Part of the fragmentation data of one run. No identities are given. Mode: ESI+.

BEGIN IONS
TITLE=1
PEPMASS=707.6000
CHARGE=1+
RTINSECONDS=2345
184.055 100
185.044 32
186.012 11
689.674 6
END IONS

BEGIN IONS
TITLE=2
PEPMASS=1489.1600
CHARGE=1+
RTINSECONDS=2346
705.618 52
706.620 5
782.660 5
783.634 5
784.631 100
798.646 8
966.750 5
967.717 84
END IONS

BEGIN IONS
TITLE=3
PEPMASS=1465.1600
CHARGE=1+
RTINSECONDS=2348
705.669 36
706.635 63
707.639 39
732.655 19
758.614 60
759.638 100
760.659 57
941.758 36
942.713 82
943.720 73
END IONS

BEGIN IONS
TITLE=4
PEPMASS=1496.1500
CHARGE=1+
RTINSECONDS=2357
705.667 43
706.645 46
720.688 4
790.622 84
791.628 100
804.736 6
805.730 7
973.725 48
974.730 73
END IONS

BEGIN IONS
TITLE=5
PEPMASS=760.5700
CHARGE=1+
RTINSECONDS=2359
184.046 100
185.029 27
186.046 11
END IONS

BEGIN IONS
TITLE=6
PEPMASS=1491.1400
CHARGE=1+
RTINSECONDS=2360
706.638 57
732.615 83
733.592 91
758.644 99
759.634 98
784.658 67
785.650 100
786.646 60
968.720 71
969.772 62
END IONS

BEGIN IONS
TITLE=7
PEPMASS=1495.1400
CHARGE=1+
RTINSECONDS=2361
705.626 52
790.628 100
804.706 8
973.707 74
END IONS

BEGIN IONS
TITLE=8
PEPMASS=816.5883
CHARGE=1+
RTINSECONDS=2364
184.032 100
550.374 16
631.615 19
675.602 13
END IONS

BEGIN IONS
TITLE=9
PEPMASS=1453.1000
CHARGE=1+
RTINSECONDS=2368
706.675 54
720.593 100
721.596 85
732.771 88
733.633 74
746.763 66
747.622 72
748.700 54
930.710 65
931.706 52
END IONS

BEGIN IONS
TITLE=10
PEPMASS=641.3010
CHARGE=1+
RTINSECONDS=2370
249.233 4
267.225 80
340.014 26
585.508 7
623.521 12
624.296 100
END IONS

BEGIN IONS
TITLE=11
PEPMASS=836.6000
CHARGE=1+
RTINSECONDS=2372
184.018 100
184.992 19
185.971 4
651.558 70
END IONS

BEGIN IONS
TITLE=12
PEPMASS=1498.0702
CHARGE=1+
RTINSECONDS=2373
706.643 49
707.694 45
708.658 30
758.712 43
766.693 57
791.606 75
792.616 100
793.689 45
975.688 39
976.723 26
END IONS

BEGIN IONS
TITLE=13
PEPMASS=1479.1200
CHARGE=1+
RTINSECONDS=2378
720.626 92
721.610 59
732.653 29
733.634 33
735.683 13
746.698 38
747.650 45
758.639 100
759.618 87
773.682 19
END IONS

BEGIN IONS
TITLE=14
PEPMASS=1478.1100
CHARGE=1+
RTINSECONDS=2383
720.619 86
732.604 40
734.684 11
746.607 55
758.611 100
760.651 7
772.657 15
903.655 4
941.805 5
1419.212 8
END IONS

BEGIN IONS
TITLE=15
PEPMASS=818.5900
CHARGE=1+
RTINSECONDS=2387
184.021 100
184.992 18
550.383 6
551.365 11
552.380 5
633.624 7
END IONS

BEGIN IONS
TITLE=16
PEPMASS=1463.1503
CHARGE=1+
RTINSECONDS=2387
705.623 61
716.749 8
717.705 9
730.610 4
746.638 7
758.603 100
759.646 7
772.720 9
929.779 5
941.684 83
END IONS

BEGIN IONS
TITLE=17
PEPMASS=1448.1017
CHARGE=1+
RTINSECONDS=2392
690.620 86
704.616 11
716.640 6
732.720 6
758.640 100
772.659 14
941.751 10
1389.266 7
END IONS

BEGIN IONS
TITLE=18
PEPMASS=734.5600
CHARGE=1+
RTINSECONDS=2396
184.028 100
185.011 29
186.021 13
END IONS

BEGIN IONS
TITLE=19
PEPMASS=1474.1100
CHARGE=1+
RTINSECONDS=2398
690.599 83
691.547 5
704.611 11
716.607 28
758.707 26
783.927 8
784.656 100
798.748 15
967.741 13
1415.159 8
END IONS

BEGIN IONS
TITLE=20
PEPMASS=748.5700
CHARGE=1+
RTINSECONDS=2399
184.073 100
185.077 25
186.077 10
END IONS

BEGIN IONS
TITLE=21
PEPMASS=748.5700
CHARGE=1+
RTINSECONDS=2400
184.041 100
185.026 28
186.036 11
359.254 16
364.256 4
388.265 8
390.290 56
730.566 10
END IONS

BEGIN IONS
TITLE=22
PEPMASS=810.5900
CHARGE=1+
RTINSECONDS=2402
183.990 100
184.973 12
528.289 4
END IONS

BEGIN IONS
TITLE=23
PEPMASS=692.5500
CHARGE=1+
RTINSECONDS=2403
184.020 100
185.009 25
186.012 11
636.468 6
END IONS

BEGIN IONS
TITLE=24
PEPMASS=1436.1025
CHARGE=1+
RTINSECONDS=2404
690.591 87
704.594 11
716.627 7
720.670 7
746.624 100
760.668 15
873.658 5
929.697 9
1377.185 6
END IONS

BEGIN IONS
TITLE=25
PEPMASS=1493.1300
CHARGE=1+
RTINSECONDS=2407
746.659 100
747.647 93
760.679 16
761.658 16
773.726 4
929.819 6
930.751 7
1434.292 5
END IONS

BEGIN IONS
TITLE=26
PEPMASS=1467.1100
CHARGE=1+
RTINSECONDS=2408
720.596 93
721.631 81
734.658 13
735.683 18
746.628 96
747.619 100
760.676 16
761.703 14
930.761 5
1408.201 11
END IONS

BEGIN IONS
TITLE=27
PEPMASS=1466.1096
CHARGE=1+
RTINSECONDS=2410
720.606 93
733.621 6
734.602 17
746.623 100
760.647 15
903.679 4
929.691 7
1407.182 7
END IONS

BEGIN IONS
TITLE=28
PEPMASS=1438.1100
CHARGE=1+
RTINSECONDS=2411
690.607 40
691.625 86
692.597 79
705.669 18
706.623 26
732.701 27
746.647 81
747.667 100
748.651 54
761.672 13
END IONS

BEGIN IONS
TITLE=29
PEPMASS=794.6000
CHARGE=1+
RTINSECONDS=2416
184.005 100
185.002 20
185.994 5
652.575 5
653.565 39
735.524 14
END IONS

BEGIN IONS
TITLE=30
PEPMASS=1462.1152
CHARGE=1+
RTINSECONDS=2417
690.588 30
704.600 7
716.611 92
730.634 14
746.607 100
760.741 13
772.634 43
786.731 6
929.666 8
1403.210 8
END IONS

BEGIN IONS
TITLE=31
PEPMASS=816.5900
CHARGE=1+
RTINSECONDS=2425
184.042 100
506.358 4
550.346 16
631.603 7
675.581 7
756.546 13
757.641 6
END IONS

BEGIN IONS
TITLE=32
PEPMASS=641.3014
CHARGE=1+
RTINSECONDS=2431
249.217 5
267.226 78
339.984 23
570.593 5
585.437 43
622.636 6
623.671 18
624.317 100
END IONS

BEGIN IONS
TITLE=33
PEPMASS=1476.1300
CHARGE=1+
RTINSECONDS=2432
691.692 21
692.615 100
717.573 19
718.606 28
758.622 26
759.664 19
784.652 87
785.662 27
786.648 18
798.759 14
END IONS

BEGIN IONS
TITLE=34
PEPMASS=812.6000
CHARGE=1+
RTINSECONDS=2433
184.012 100
185.008 20
186.023 5
627.571 18
753.535 12
END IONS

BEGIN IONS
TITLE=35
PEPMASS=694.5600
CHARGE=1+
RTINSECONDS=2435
183.999 100
185.009 34
186.032 15
637.468 5
638.470 22
END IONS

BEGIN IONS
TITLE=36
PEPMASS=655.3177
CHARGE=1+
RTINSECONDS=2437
263.267 5
281.286 78
340.022 24
509.550 10
519.386 5
599.405 11
636.742 4
638.241 100
END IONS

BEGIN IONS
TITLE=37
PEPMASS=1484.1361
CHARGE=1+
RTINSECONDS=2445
692.622 69
706.638 11
717.634 14
718.650 31
766.616 27
767.640 12
768.630 13
792.668 100
793.641 8
806.720 11
END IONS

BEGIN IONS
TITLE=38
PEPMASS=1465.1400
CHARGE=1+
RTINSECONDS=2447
692.637 100
693.725 82
718.667 54
719.652 47
732.621 18
733.711 19
746.674 35
747.700 36
772.711 75
773.672 73
END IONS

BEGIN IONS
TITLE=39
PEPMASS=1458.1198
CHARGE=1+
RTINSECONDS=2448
692.634 100
706.642 9
716.696 6
742.592 7
766.657 83
767.654 5
768.727 5
780.660 14
949.814 10
1399.248 7
END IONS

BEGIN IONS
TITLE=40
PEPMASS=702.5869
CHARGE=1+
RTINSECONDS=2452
184.073 100
256.263 5
266.284 9
284.294 13
295.711 5
298.304 5
302.306 5
340.400 5
522.523 54
626.809 5
END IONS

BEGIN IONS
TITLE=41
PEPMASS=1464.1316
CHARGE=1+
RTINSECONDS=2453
692.585 100
706.616 17
717.613 16
718.602 52
732.705 16
746.651 35
747.690 16
772.652 78
786.671 14
1405.219 14
END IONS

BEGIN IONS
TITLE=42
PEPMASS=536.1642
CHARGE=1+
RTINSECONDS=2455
149.045 44
167.055 14
221.084 9
223.063 9
281.051 63
299.061 100
341.017 7
344.976 24
359.028 15
415.036 36
END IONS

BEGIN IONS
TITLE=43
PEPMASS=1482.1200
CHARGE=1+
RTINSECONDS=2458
690.654 11
716.652 78
730.742 11
766.676 100
780.730 12
790.755 6
792.702 18
899.773 5
949.748 8
1423.272 5
END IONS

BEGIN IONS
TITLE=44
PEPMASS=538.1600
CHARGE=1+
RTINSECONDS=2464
149.045 67
167.055 24
281.051 57
282.051 24
283.048 66
299.061 85
300.062 40
301.059 100
346.973 37
417.034 65
END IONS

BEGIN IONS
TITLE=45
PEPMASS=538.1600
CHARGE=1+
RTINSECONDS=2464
281.059 10
282.057 6
283.043 12
504.186 7
505.158 42
520.079 21
521.168 100
END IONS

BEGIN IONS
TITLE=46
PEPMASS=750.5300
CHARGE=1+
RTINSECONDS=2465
364.289 78
365.284 100
366.290 53
385.282 21
386.295 43
387.295 31
609.572 9
732.593 33
END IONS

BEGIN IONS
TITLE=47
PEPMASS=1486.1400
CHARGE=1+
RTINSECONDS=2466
692.673 72
693.677 71
694.678 61
718.704 95
719.622 97
720.605 72
766.631 100
767.654 89
793.647 96
794.735 89
END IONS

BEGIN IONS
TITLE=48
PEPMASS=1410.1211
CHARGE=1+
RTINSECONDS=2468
692.650 100
693.630 24
694.647 12
706.723 14
716.674 9
717.631 14
718.656 96
732.764 15
875.741 7
901.783 11
END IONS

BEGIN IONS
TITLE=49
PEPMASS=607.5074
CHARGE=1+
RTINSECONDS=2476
279.234 40
495.287 12
551.370 100
589.547 5
END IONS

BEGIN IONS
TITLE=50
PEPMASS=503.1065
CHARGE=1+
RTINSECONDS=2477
149.045 100
167.055 34
221.084 21
239.095 11
281.051 57
299.061 93
341.017 11
344.976 63
359.028 20
415.036 23
END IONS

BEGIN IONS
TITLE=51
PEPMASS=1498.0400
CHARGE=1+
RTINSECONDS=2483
706.713 25
716.800 11
732.687 100
766.628 80
780.803 21
782.726 19
792.770 41
915.727 12
977.590 11
1439.302 9
END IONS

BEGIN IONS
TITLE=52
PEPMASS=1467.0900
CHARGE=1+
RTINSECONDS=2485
692.876 36
693.738 53
718.706 48
719.727 100
720.741 87
732.718 30
734.780 43
735.674 36
747.688 98
1408.310 36
END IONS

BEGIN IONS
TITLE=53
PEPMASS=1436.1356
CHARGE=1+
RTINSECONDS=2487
692.712 11
716.678 5
717.632 7
718.626 100
719.590 13
720.650 9
732.702 15
744.702 9
901.725 6
1377.251 4
END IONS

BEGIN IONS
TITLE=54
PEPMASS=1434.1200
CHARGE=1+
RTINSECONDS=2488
692.628 12
716.640 58
717.709 6
718.647 100
730.648 12
732.734 10
742.711 8
899.777 5
901.752 6
1375.268 5
END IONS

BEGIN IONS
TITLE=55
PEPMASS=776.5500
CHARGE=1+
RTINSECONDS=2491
385.274 17
386.282 34
387.272 23
390.276 69
391.276 100
392.264 51
591.578 6
635.571 9
758.587 27
END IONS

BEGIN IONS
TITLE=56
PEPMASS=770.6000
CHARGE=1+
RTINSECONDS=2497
184.018 83
185.007 18
186.021 5
386.243 5
505.244 4
629.555 20
647.558 10
727.524 100
728.203 4
END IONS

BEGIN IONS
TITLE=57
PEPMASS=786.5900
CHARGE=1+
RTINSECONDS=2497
184.020 100
185.025 19
186.014 6
743.504 17
END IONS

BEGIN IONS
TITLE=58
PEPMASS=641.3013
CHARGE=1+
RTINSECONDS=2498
267.207 38
303.180 7
339.937 12
529.365 10
570.523 5
584.422 5
585.429 100
624.153 50
END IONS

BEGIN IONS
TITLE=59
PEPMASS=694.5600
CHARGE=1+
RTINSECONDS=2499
184.073 100
185.077 28
186.078 12
END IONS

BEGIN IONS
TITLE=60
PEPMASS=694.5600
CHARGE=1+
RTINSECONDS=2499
184.022 100
185.026 34
186.040 15
638.476 6
END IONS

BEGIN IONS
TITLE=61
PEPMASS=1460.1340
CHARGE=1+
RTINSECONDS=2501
692.590 25
693.583 7
716.716 11
718.637 100
732.732 10
742.642 74
744.689 19
756.712 14
768.622 31
1401.231 9
END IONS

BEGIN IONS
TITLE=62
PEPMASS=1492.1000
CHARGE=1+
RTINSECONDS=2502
718.571 90
719.688 100
720.696 66
732.737 52
746.750 68
758.667 44
760.612 60
772.657 70
773.770 75
774.719 58
END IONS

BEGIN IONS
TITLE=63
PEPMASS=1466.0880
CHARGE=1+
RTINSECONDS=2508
718.666 51
719.665 100
720.701 80
732.730 36
733.707 21
734.706 19
746.672 71
747.665 45
748.646 26
761.701 17
END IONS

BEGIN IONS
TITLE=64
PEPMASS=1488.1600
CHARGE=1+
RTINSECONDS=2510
718.665 59
719.645 97
720.654 56
742.658 22
744.661 20
746.733 28
768.632 68
769.654 100
770.663 69
783.682 19
END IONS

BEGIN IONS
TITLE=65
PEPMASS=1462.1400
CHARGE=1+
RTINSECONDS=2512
693.690 16
718.634 100
719.636 49
720.612 32
742.588 17
743.635 33
744.661 92
758.648 17
769.641 22
770.728 13
END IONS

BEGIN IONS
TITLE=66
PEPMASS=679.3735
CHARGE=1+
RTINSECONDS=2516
305.314 17
322.015 34
323.342 100
623.474 11
661.542 10
662.395 76
END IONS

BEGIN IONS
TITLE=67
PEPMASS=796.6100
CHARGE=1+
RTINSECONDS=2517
184.036 100
185.002 23
186.028 6
655.614 5
753.550 12
END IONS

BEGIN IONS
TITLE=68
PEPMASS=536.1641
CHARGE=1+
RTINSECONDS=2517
149.045 46
167.055 16
281.051 64
299.061 100
344.976 29
359.028 15
415.036 27
423.208 9
479.270 60
480.274 20
END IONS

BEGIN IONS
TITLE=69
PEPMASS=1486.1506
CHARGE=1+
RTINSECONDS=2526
718.611 100
732.662 11
744.610 4
768.635 98
769.685 6
782.670 16
794.726 9
901.730 8
951.726 8
1427.138 11
END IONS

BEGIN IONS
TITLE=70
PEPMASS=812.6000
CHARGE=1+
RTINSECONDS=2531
184.034 100
185.022 19
186.005 5
627.598 15
END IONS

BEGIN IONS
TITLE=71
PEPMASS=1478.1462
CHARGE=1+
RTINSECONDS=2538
718.597 100
719.340 4
732.647 14
734.606 8
744.625 13
760.631 71
774.725 14
943.686 11
1419.126 5
END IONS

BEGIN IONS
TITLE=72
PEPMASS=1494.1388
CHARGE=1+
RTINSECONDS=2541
733.760 5
734.652 90
748.695 12
760.684 100
761.651 6
774.693 16
917.730 5
943.685 5
1435.276 6
END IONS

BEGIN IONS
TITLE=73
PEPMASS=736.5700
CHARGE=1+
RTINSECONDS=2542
184.073 100
185.077 25
186.078 11
END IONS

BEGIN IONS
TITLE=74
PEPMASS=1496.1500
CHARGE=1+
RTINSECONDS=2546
734.617 54
735.632 90
736.628 56
748.705 10
749.724 14
760.625 51
761.633 100
762.642 67
775.660 16
1437.207 10
END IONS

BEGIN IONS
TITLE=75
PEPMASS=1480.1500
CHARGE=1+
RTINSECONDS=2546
718.657 64
719.644 100
720.635 67
734.629 28
745.686 21
746.734 28
760.630 53
761.656 77
762.668 45
944.797 22
END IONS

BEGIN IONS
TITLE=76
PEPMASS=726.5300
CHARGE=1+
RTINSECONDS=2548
361.311 16
362.319 32
363.313 24
364.297 69
365.294 100
366.279 56
708.614 34
END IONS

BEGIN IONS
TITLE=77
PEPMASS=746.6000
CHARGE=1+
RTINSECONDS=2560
184.014 100
185.001 19
186.019 6
605.519 10
623.521 5
703.486 59
END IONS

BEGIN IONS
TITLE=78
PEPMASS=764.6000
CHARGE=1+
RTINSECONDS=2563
125.000 6
184.073 100
185.077 43
186.078 44
187.081 9
END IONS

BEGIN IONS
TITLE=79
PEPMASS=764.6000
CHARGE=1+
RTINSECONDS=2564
184.037 100
185.019 48
186.028 44
187.007 10
705.523 6
END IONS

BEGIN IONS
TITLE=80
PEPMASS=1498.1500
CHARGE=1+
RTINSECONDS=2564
184.073 100
185.077 22
186.078 12
END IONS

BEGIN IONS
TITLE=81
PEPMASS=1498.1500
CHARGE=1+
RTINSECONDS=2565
734.642 21
735.662 67
736.650 86
737.640 61
738.735 19
760.674 22
761.653 69
762.665 100
763.668 72
764.651 26
END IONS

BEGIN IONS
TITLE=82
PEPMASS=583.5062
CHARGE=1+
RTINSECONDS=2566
203.140 9
267.217 8
269.210 19
277.253 8
279.240 100
285.224 12
491.483 16
509.548 8
527.397 27
565.560 27
END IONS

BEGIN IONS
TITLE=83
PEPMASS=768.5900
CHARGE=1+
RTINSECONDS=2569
184.032 100
627.605 34
END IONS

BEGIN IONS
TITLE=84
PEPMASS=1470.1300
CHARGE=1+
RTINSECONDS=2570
734.669 61
735.644 100
736.646 61
748.684 7
749.716 18
750.730 8
918.761 6
919.882 4
1411.255 9
END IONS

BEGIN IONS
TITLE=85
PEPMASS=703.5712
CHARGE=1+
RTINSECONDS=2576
184.013 100
463.314 6
605.556 18
685.642 14
END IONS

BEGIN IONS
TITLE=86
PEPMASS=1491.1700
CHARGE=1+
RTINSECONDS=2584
704.674 6
730.617 32
731.660 74
760.660 100
761.671 30
774.730 10
786.701 7
787.629 7
943.728 81
1432.259 6
END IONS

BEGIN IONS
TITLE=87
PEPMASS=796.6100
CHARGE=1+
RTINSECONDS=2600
184.019 100
185.004 22
186.000 8
655.580 7
779.556 21
END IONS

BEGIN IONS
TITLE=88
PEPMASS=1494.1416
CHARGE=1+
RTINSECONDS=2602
734.615 87
748.664 12
760.647 100
774.647 13
917.694 5
943.756 7
1435.285 6
END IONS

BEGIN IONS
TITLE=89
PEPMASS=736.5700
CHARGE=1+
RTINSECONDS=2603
184.073 100
185.077 25
186.078 11
END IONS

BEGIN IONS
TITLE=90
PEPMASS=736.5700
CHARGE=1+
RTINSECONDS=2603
184.035 100
185.021 29
186.029 12
END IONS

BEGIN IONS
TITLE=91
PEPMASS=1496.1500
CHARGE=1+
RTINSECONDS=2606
734.612 59
735.624 90
736.646 51
749.712 13
760.663 52
761.660 100
762.619 63
775.661 16
776.756 11
1437.198 11
END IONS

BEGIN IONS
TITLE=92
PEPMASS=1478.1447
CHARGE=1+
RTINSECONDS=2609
692.534 6
717.754 5
718.645 100
732.674 12
734.664 11
744.643 15
760.666 63
774.753 12
786.706 7
943.772 9
END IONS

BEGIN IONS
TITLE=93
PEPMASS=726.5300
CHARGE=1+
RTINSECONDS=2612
337.255 13
361.280 18
362.278 32
363.256 24
364.249 71
365.260 100
366.254 56
390.289 56
585.558 89
708.585 40
END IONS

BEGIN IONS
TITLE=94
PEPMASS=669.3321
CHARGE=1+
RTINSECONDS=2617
277.249 11
295.258 97
340.016 30
652.263 100
END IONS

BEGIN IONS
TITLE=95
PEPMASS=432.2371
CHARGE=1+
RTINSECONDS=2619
312.309 17
320.955 83
322.050 14
322.980 42
342.047 9
343.060 14
344.074 16
413.485 15
414.257 73
415.335 100
END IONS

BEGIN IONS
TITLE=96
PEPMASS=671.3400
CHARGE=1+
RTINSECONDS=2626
278.346 4
295.279 53
296.287 20
297.285 24
340.055 8
341.127 6
342.006 18
653.596 14
654.343 100
END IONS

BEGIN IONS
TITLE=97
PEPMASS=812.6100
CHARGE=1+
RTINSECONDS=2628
184.048 100
185.035 15
627.573 12
END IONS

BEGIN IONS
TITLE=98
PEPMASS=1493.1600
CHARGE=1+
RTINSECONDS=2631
706.631 21
707.656 11
732.636 82
733.664 72
747.795 18
760.722 100
761.720 92
775.719 15
786.727 16
787.742 19
END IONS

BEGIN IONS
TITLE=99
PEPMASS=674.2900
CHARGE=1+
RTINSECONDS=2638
266.284 7
311.257 100
364.261 18
674.288 30
END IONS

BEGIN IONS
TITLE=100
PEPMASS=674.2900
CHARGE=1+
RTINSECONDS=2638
311.232 23
364.244 100
656.602 16
657.519 5
END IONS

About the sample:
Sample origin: Homo sapiens
Mass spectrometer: LTQ Orbitrap Velos
Preparation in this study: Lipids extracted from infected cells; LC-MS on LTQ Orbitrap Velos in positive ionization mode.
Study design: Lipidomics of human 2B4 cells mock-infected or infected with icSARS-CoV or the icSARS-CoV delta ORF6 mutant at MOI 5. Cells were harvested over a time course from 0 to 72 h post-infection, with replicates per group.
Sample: method: lipidomics, positive ionization, LTQ Orbitrap Velos; dose: MOI 5; treatment: icSARS-CoV infection; strain: 2B4; material: cells; time: 48 h post-infection
Project: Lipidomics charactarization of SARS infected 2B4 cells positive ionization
